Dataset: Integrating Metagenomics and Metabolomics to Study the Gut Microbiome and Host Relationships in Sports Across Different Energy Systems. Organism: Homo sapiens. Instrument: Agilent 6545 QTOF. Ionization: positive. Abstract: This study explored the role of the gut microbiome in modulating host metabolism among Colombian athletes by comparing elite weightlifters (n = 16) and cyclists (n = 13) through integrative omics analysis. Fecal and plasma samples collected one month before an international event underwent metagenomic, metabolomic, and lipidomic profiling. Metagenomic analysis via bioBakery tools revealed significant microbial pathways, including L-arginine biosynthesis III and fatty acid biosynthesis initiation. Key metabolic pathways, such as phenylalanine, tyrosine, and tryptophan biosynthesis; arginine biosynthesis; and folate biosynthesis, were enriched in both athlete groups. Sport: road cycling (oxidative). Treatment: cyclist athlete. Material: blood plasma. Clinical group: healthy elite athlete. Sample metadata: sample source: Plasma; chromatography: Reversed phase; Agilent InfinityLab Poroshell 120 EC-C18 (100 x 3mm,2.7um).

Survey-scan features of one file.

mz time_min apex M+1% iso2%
500.275 11.07 4.2e3 - -
385.274 11.07 3.6e3 - -
460.283 11.07 2.4e3 - -
508.341 11.08 2.5e3 - -
759.627 11.08 1.5e3 - -
361.275 11.10 7.4e3 - -
609.230 11.10 4.1e3 - -
640.286 11.10 2.2e3 - -
87.924 11.10 1.3e3 - -
865.343 11.12 4.3e3 42 -
483.249 11.12 4.1e3 - -
81.938 11.12 3.5e3 - -
642.248 11.12 2.8e3 - -
801.986 11.12 2.4e3 88 -
520.233 11.12 2.2e3 - -
610.306 11.12 1.9e3 - -
622.263 11.12 1.7e3 - -
806.464 11.13 7.0e3 - -
548.300 11.13 6.9e3 57 -
258.111 11.13 6.7e3 - -
539.313 11.13 6.3e3 59 -
531.325 11.13 5.1e3 - -
532.322 11.13 4.5e3 68 -
808.964 11.13 4.0e3 - -
790.990 11.13 3.7e3 82 -
1091.632 11.13 3.6e3 - -
637.419 11.13 3.5e3 - -
799.481 11.13 2.7e3 - -
830.463 11.13 2.6e3 - -
240.099 11.13 2.3e3 - -
591.263 11.13 2.1e3 - -
256.301 11.13 2.0e3 - -
814.987 11.13 1.9e3 90 -
817.454 11.13 1.8e3 150 -
578.257 11.13 1.6e3 - -
499.222 11.13 1.4e3 - -
281.296 11.15 6.8e3 - -
803.987 11.15 6.2e3 80 -
1074.655 11.15 5.8e3 115 -
818.965 11.15 5.7e3 - -
1090.128 11.15 4.7e3 134 -
830.963 11.15 4.3e3 61 -
558.796 11.15 3.4e3 - -
615.263 11.15 3.1e3 35 39
570.796 11.15 1.6e3 - -
312.029 11.15 1.5e3 - -
605.295 11.15 1.3e3 - -
643.257 11.16 4.7e3 - -
586.310 11.16 4.4e3 38 78
815.987 11.16 4.3e3 66 -
271.206 11.16 4.2e3 - -
526.330 11.16 3.8e3 43 -
598.260 11.16 3.7e3 - -
570.286 11.16 2.2e3 - -
600.260 11.16 1.8e3 - -
610.234 11.16 1.8e3 - -
889.341 11.16 1.7e3 - -
712.329 11.16 1.3e3 - -
386.327 11.16 1.1e3 - -
658.291 11.18 4.3e3 - -
633.229 11.18 3.3e3 - -
630.295 11.18 3.0e3 - -
687.244 11.18 2.7e3 - -
625.246 11.18 1.9e3 - -
677.215 11.18 1.5e3 - -
603.262 11.18 1.5e3 - -
472.343 11.20 3.0e3 - -
682.292 11.20 2.9e3 - -
667.188 11.20 1.6e3 - -
78.997 11.23 3.9e3 - -
496.340 11.23 3.9e3 - -
512.352 11.25 1.2e3 - -
784.639 11.25 1.2e3 - -
315.196 11.26 5.9e3 - -
133.101 11.26 4.0e3 - -
281.052 11.26 1.7e3 - -
80.940 11.26 1.3e3 - -
570.356 11.28 6.7e3 42 -
468.345 11.28 2.2e3 - -
339.345 11.28 1.5e3 - -
113.964 11.28 1.4e3 - -
106.992 11.28 1.1e3 - -
242.284 11.30 3.9e3 - -
478.292 11.30 3.0e3 - -
454.294 11.31 6.8e3 - -
313.274 11.31 5.8e3 - -
304.056 11.33 1.4e3 - -
75.936 11.33 1.2e3 - -
186.222 11.35 1.6e3 - -
158.191 11.35 1.1e3 - -
542.321 11.36 6.5e3 32 -
616.286 11.36 2.9e3 40 -
299.369 11.36 2.8e3 - -
558.293 11.36 2.0e3 - -
820.526 11.36 1.8e3 49 -
482.284 11.36 1.4e3 - -
796.525 11.36 1.2e3 - -
523.300 11.38 4.7e3 80 -
258.110 11.38 3.7e3 - -
618.248 11.38 3.5e3 53 -
240.100 11.38 3.4e3 - -
522.798 11.38 3.3e3 - -
580.292 11.38 3.2e3 - -
166.063 11.38 3.1e3 - -
663.246 11.38 3.1e3 45 -
564.314 11.38 3.0e3 34 98
613.420 11.38 2.7e3 - -
591.262 11.38 2.6e3 - -
431.316 11.38 2.5e3 - -
653.215 11.38 2.0e3 - -
314.278 11.38 1.9e3 - -
578.254 11.38 1.8e3 - -
212.053 11.38 1.7e3 - -
588.233 11.38 1.7e3 - -
277.216 11.38 1.5e3 - -
863.324 11.38 1.5e3 - -
399.359 11.38 1.3e3 - -
533.788 11.38 1.2e3 - -
552.260 11.38 1.2e3 - -
459.248 11.40 6.1e3 - -
579.262 11.40 4.0e3 37 -
634.292 11.40 3.7e3 26 -
841.341 11.40 3.0e3 51 -
606.296 11.40 2.7e3 44 45
507.323 11.40 2.4e3 - -
805.318 11.40 2.3e3 - -
600.263 11.40 1.9e3 - -
586.307 11.40 1.4e3 - -
550.259 11.40 1.4e3 - -
165.055 11.40 1.1e3 - -
593.262 11.40 1.1e3 - -
567.263 11.40 1.1e3 - -
767.579 11.40 1.1e3 - -
585.229 11.41 5.8e3 32 25
528.309 11.41 4.7e3 - -
804.553 11.41 4.2e3 50 -
780.553 11.41 4.1e3 44 -
645.183 11.41 1.6e3 - -
601.248 11.41 1.5e3 - -
530.321 11.41 1.1e3 - -
327.078 11.43 3.2e3 - -
437.374 11.43 2.3e3 - -
643.188 11.43 1.5e3 - -
759.627 11.43 1.5e3 - -
346.009 11.43 1.4e3 - -
568.338 11.45 3.0e3 - -
605.309 11.45 1.5e3 - -
105.033 11.45 1.3e3 - -
279.232 11.45 1.2e3 - -
118.098 11.45 1.2e3 - -
121.101 11.46 1.1e3 - -
87.924 11.46 1.0e3 - -
592.337 11.48 2.6e3 - -
123.080 11.49 1.3e3 - -
67.998 11.49 1.3e3 - -
413.305 11.49 1.2e3 - -
239.164 11.51 3.6e3 - -
179.143 11.51 2.7e3 - -
209.154 11.51 2.4e3 - -
237.149 11.51 1.2e3 - -
93.956 11.51 1.2e3 - -
474.357 11.53 2.8e3 - -
315.195 11.53 1.9e3 - -
133.102 11.53 1.2e3 - -
796.620 11.53 1.1e3 - -
122.054 11.54 1.4e3 - -
388.344 11.54 1.1e3 - -
211.133 11.56 4.2e3 - -
568.429 11.56 1.3e3 - -
212.238 11.56 1.1e3 - -
191.086 11.58 3.7e3 - -
149.023 11.58 3.5e3 - -
119.087 11.58 2.8e3 - -
338.342 11.59 4.4e3 - -
476.275 11.59 3.6e3 - -
109.101 11.59 1.6e3 - -
282.280 11.59 1.5e3 - -
158.154 11.59 1.2e3 - -
504.308 11.61 6.5e3 - -
619.250 11.63 1.6e3 - -
193.122 11.63 1.5e3 - -
588.232 11.63 1.5e3 - -
841.342 11.64 4.3e3 42 -
591.263 11.64 3.2e3 - -
1030.121 11.64 2.8e3 - -
565.316 11.64 1.9e3 - -
1037.646 11.64 1.5e3 - -
581.296 11.64 1.3e3 - -
1085.565 11.64 1.2e3 - -
762.979 11.66 7.0e3 76 -
1010.645 11.66 6.6e3 92 -
507.325 11.66 6.1e3 74 -
166.063 11.66 3.6e3 - -
613.420 11.66 3.6e3 45 -
550.260 11.66 3.1e3 55 -
312.030 11.66 2.6e3 - -
314.030 11.66 2.5e3 - -
1045.143 11.66 2.1e3 - -
567.262 11.66 2.1e3 - -
460.252 11.66 2.0e3 - -
508.823 11.66 1.8e3 - -
771.515 11.66 1.4e3 - -
768.469 11.66 1.1e3 - -
754.991 11.68 5.4e3 122 -
1014.154 11.68 5.3e3 41 -
1091.596 11.68 4.1e3 60 -
552.261 11.68 3.7e3 50 54
570.356 11.68 3.3e3 - -
1043.136 11.68 2.7e3 152 -
600.263 11.68 2.5e3 - -
1029.119 11.68 2.2e3 - -
797.474 11.68 2.2e3 - -
795.975 11.68 1.6e3 - -
1095.602 11.68 1.4e3 - -
783.337 11.68 1.3e3 - -
1055.637 11.68 1.3e3 - -
316.024 11.68 1.3e3 - -
104.127 11.69 7.3e3 - -
1074.597 11.69 5.1e3 76 27
1063.671 11.69 4.8e3 51 -
765.986 11.69 3.1e3 - -
1083.566 11.69 2.8e3 88 -
1027.662 11.69 2.6e3 125 -
283.263 11.69 2.3e3 - -
781.957 11.69 2.3e3 103 -
748.544 11.69 1.7e3 - -
1042.590 11.69 1.7e3 - -
1083.618 11.69 1.4e3 - -
781.493 11.69 1.4e3 - -
593.264 11.69 1.2e3 - -
459.249 11.71 6.7e3 - -
508.339 11.71 6.5e3 31 -
568.337 11.71 4.8e3 33 -
580.293 11.71 3.8e3 - -
533.788 11.71 2.0e3 - -
566.305 11.71 2.0e3 - -
537.300 11.71 1.9e3 - -
1082.632 11.71 1.7e3 - -
863.325 11.71 1.7e3 - -
1090.593 11.71 1.7e3 - -
1096.591 11.71 1.3e3 - -
584.312 11.71 1.1e3 - -
1039.668 11.71 1.1e3 - -
480.309 11.73 6.8e3 - -
585.229 11.73 5.2e3 55 32
339.289 11.73 5.0e3 28 -
663.244 11.73 4.4e3 37 -
618.247 11.73 3.9e3 - -
606.297 11.73 3.7e3 - -
601.246 11.73 2.9e3 - -
579.263 11.73 2.5e3 - -
786.651 11.73 2.3e3 - -
102.092 11.73 2.2e3 - -
616.287 11.73 2.1e3 - -
475.223 11.73 1.7e3 - -
655.214 11.73 1.1e3 - -
634.291 11.74 4.9e3 28 -
653.215 11.74 2.9e3 - -
643.187 11.74 2.3e3 - -
811.671 11.74 1.1e3 - -
634.222 11.74 1.1e3 - -
341.269 11.76 3.7e3 - -
85.944 11.76 2.9e3 - -
540.366 11.76 1.4e3 - -
121.028 11.76 1.2e3 - -
520.339 11.78 2.6e3 - -
704.515 11.78 1.7e3 63 -
84.946 11.78 1.1e3 - -
560.312 11.79 7.1e3 36 -
528.309 11.79 5.6e3 30 -
185.077 11.79 3.5e3 - -
621.274 11.79 3.3e3 - -
564.318 11.79 3.2e3 - -
611.245 11.79 2.5e3 50 50
644.263 11.79 2.3e3 57 -
504.346 11.79 1.9e3 - -
660.308 11.79 1.8e3 - -
576.277 11.79 1.6e3 - -
624.279 11.79 1.6e3 - -
867.355 11.79 1.1e3 - -
660.239 11.79 1.1e3 - -
679.229 11.79 1.1e3 - -
642.301 11.79 1.0e3 - -
660.491 11.81 2.2e3 55 -
632.311 11.81 1.2e3 - -
614.248 11.81 1.2e3 - -
616.464 11.82 2.7e3 - -
286.311 11.82 1.6e3 - -
321.243 11.82 1.4e3 - -
581.308 11.84 3.9e3 33 -
240.269 11.84 3.9e3 22 -
572.437 11.84 2.9e3 36 -
528.411 11.84 2.7e3 33 -
316.285 11.84 2.4e3 - -
479.326 11.84 1.9e3 - -
228.269 11.84 1.2e3 - -
568.428 11.86 2.0e3 - -
592.338 11.86 1.4e3 - -
106.087 11.86 1.4e3 - -
430.372 11.86 1.3e3 - -
161.096 11.87 4.0e3 - -
333.146 11.87 2.8e3 - -
484.385 11.87 2.7e3 25 -
89.940 11.87 1.6e3 - -
121.072 11.87 1.4e3 - -
335.281 11.87 1.4e3 - -
440.359 11.89 3.1e3 - -
379.305 11.89 1.1e3 - -
118.943 11.89 1.1e3 - -
271.320 11.89 1.0e3 - -
644.459 11.91 1.3e3 - -
431.316 11.92 6.3e3 23 -
413.306 11.92 1.6e3 - -
540.367 11.94 6.0e3 28 -
283.264 11.94 1.9e3 - -
447.347 11.94 1.8e3 - -
372.348 11.96 7.3e3 29 -
219.175 11.96 2.3e3 - -
117.935 11.96 1.2e3 - -
67.998 11.96 1.1e3 - -
502.292 11.97 3.4e3 - -
462.297 11.97 1.8e3 - -
787.670 11.97 1.3e3 - -
133.101 11.97 1.1e3 - -
880.475 11.97 1.0e3 - -
207.175 11.99 2.1e3 - -
600.432 11.99 1.3e3 - -
904.475 11.99 1.1e3 64 -
123.117 12.01 1.1e3 - -
612.249 12.02 2.2e3 - -
604.271 12.02 1.9e3 - -
572.338 12.02 1.8e3 - -
613.244 12.02 1.8e3 - -
661.310 12.02 1.6e3 - -
660.238 12.02 1.4e3 - -
628.263 12.02 1.4e3 - -
688.485 12.02 1.3e3 - -
568.339 12.02 1.3e3 - -
633.316 12.02 1.1e3 - -
771.608 12.02 1.1e3 - -
485.265 12.04 5.8e3 - -
572.372 12.04 4.6e3 - -
617.279 12.04 3.7e3 - -
1027.676 12.04 3.1e3 - -
590.331 12.04 3.0e3 48 62
605.277 12.04 2.9e3 - -
1026.694 12.04 2.6e3 - -
367.285 12.04 2.3e3 - -
642.300 12.04 2.1e3 - -
593.278 12.04 1.6e3 - -
612.321 12.04 1.6e3 - -
831.335 12.04 1.5e3 - -
552.322 12.04 1.4e3 - -
925.118 12.04 1.4e3 - -
714.345 12.04 1.3e3 - -
629.316 12.04 1.3e3 - -
663.239 12.04 1.3e3 - -
1070.665 12.06 7.0e3 - -
1087.670 12.06 6.7e3 56 -
549.315 12.06 6.1e3 - -
550.316 12.06 5.0e3 66 -
548.813 12.06 4.8e3 41 69
867.359 12.06 4.3e3 48 -
576.274 12.06 4.3e3 - -
809.488 12.06 4.1e3 98 -
578.277 12.06 4.1e3 - -
125.000 12.06 4.0e3 - -
541.330 12.06 3.8e3 65 -
258.110 12.06 3.6e3 - -
533.341 12.06 3.5e3 95 -
606.309 12.06 3.4e3 45 -
805.507 12.06 3.2e3 - -
577.279 12.06 2.6e3 - -
794.014 12.06 2.6e3 151 -
624.283 12.06 2.6e3 38 -
579.277 12.06 2.6e3 - -
559.803 12.06 2.4e3 - -
639.434 12.06 2.2e3 - -
796.523 12.06 2.0e3 38 -
614.251 12.06 1.8e3 - -
889.341 12.06 1.6e3 - -
1018.691 12.06 1.6e3 - -
619.277 12.06 1.3e3 - -
501.239 12.06 1.2e3 - -
505.389 12.06 1.0e3 - -
611.246 12.07 4.3e3 - -
644.264 12.07 3.9e3 45 50
689.261 12.07 3.3e3 38 -
580.269 12.07 2.3e3 58 -
632.312 12.07 2.1e3 - -
502.328 12.09 7.3e3 - -
660.307 12.09 3.4e3 - -
627.262 12.09 3.3e3 - -
679.231 12.09 2.2e3 - -
119.088 12.09 1.7e3 - -
671.200 12.09 1.5e3 - -
556.406 12.09 1.4e3 - -
710.291 12.09 1.4e3 - -
634.309 12.09 1.3e3 - -
227.201 12.09 1.3e3 - -
